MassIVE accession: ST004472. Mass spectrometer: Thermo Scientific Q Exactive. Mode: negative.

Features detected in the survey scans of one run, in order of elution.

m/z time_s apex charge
890.010 450 4.2e4 -
749.001 450 4.1e4 -
352.989 452 3.0e5 -
444.656 452 2.6e5 -
275.481 452 2.6e5 -
552.659 452 2.0e5 -
553.325 452 2.0e5 -
692.005 452 1.3e5 1
641.664 452 1.1e5 -
464.321 452 1.0e5 -
408.655 452 1.0e5 -
803.336 452 9.8e4 -
164.035 452 9.6e4 -
514.661 452 9.6e4 -
216.981 452 8.5e4 -
786.334 452 8.0e4 -
675.668 452 7.9e4 -
621.001 452 7.6e4 -
411.318 452 7.4e4 -
231.953 452 7.3e4 -
249.978 452 7.2e4 -
254.971 452 5.9e4 -
728.005 452 5.4e4 -
154.947 452 4.0e4 -
384.483 453 4.5e5 -
695.999 453 4.1e5 -
435.489 453 3.9e5 -
428.319 453 3.4e5 -
445.987 453 2.7e5 -
445.322 453 2.5e5 -
428.985 453 2.3e5 -
551.994 453 2.3e5 -
838.671 453 2.2e5 -
516.658 453 2.2e5 -
359.979 453 1.6e5 -
410.652 453 1.4e5 -
413.980 453 1.4e5 -
482.654 453 1.3e5 -
730.003 453 1.3e5 1
447.319 453 1.2e5 -
642.330 453 1.2e5 -
658.000 453 1.1e5 -
766.669 453 1.1e5 -
872.674 453 1.1e5 -
549.996 453 1.0e5 -
676.333 453 1.0e5 -
730.668 453 1.0e5 3
141.973 453 9.1e4 -
194.976 453 8.4e4 -
589.327 453 7.9e4 -
497.991 453 7.6e4 -
657.335 453 7.1e4 -
819.006 453 6.1e4 -
89.997 453 6.0e4 -
108.029 453 5.7e4 -
978.680 453 5.5e4 -
837.672 453 5.4e4 -
198.970 453 5.4e4 -
379.491 453 5.3e4 -
892.008 453 4.8e4 -
589.992 453 4.3e4 -
145.025 453 4.0e4 -
110.917 454 3.8e5 -
491.488 454 3.2e5 -
837.340 454 2.5e5 1
434.491 454 2.3e5 -
783.672 454 1.7e5 -
274.483 454 1.6e5 -
443.990 454 1.6e5 -
480.657 454 1.6e5 -
406.991 454 1.3e5 -
360.977 454 1.1e5 -
443.325 454 1.1e5 -
658.666 454 1.0e5 -
605.662 454 8.7e4 -
486.495 454 8.5e4 -
143.970 454 8.2e4 -
159.085 454 8.2e4 -
328.983 454 8.2e4 -
129.940 454 8.1e4 -
606.994 454 7.5e4 -
273.484 454 7.3e4 -
925.011 454 6.8e4 -
498.657 454 6.3e4 -
603.665 454 5.5e4 -
820.337 454 5.4e4 -
112.914 454 5.4e4 -
639.000 454 4.5e4 -
500.322 456 4.4e5 -
146.967 456 3.7e5 -
488.492 456 3.6e5 -
302.981 456 3.4e5 -
492.487 456 2.4e5 -
426.323 456 2.3e5 -
385.482 456 2.3e5 -
446.653 456 2.2e5 -
513.995 456 2.2e5 -
551.328 456 1.9e5 -
496.327 456 1.7e5 -
553.991 456 1.6e5 -
515.327 456 1.6e5 -
837.506 456 1.4e5 -
405.992 456 1.3e5 -
802.005 456 1.3e5 -
463.655 456 1.2e5 -
433.492 456 1.2e5 -
409.320 456 1.2e5 -
802.670 456 1.1e5 -
678.331 456 1.0e5 -
176.952 456 1.0e5 -
391.653 456 8.9e4 -
483.319 456 8.6e4 -
678.997 456 8.5e4 -
499.323 456 8.1e4 -
800.672 456 7.9e4 -
201.967 456 7.6e4 -
588.660 456 7.4e4 -
732.665 456 6.6e4 -
572.990 456 6.5e4 -
699.327 456 6.3e4 -
799.341 456 6.0e4 -
331.978 456 5.4e4 -
534.325 456 4.2e4 -
695.333 457 4.2e5 -
426.988 457 2.9e5 -
198.954 457 2.6e5 -
158.082 457 2.3e5 -
438.485 457 2.3e5 -
326.487 457 2.2e5 -
697.330 457 2.1e5 -
783.006 457 1.6e5 -
606.328 457 1.3e5 -
222.077 457 1.3e5 -
731.998 457 1.2e5 -
677.665 457 1.1e5 -
766.004 457 1.1e5 -
767.335 457 1.0e5 -
554.656 457 1.0e5 -
946.008 457 1.0e5 -
840.668 457 8.4e4 -
502.319 457 7.6e4 -
768.665 457 7.5e4 -
643.661 457 7.2e4 -
800.007 457 6.9e4 -
623.331 457 6.3e4 -
233.950 457 6.0e4 -
764.006 457 5.1e4 -
836.342 457 4.1e4 -
329.092 459 1.9e5 -
786.002 459 8.2e4 -
546.488 459 6.6e4 -
182.002 459 6.5e4 -
112.999 459 4.0e4 -
205.050 460 2.4e5 -
258.921 460 1.8e5 -
124.991 460 8.6e4 -
183.999 460 8.0e4 -
144.066 460 7.1e4 -
264.018 460 5.5e4 -
222.010 460 4.8e4 -
314.905 460 4.7e4 -
171.004 460 4.6e4 -
130.957 462 1.6e5 -
312.908 462 1.2e5 -
252.942 462 8.7e4 -
237.003 462 7.1e4 -
200.931 462 5.7e4 -
198.934 462 4.9e4 -
235.006 462 4.9e4 -
210.931 463 2.6e5 -
77.015 463 1.5e5 -
88.004 463 9.6e4 -
130.889 463 9.0e4 -
146.866 463 8.4e4 -
110.899 463 5.8e4 -
96.922 465 2.0e5 -
220.971 465 1.6e5 -
158.871 465 1.1e5 -
128.892 465 1.0e5 -
365.011 465 6.4e4 -
222.968 465 6.0e4 -
162.842 465 5.7e4 -
160.867 465 5.2e4 -
174.964 465 5.1e4 -
371.105 465 4.9e4 -
330.919 466 3.9e5 1
276.978 466 3.2e5 1
323.011 466 1.8e5 -
144.045 466 1.5e5 -
144.869 466 9.5e4 -
236.063 466 8.8e4 -
118.969 466 8.7e4 -
329.922 466 8.3e4 -
275.981 466 7.7e4 -
132.954 466 7.1e4 -
325.008 466 6.2e4 -
164.839 466 5.5e4 -
137.986 466 5.2e4 -
300.968 466 5.1e4 -
145.050 466 4.8e4 -
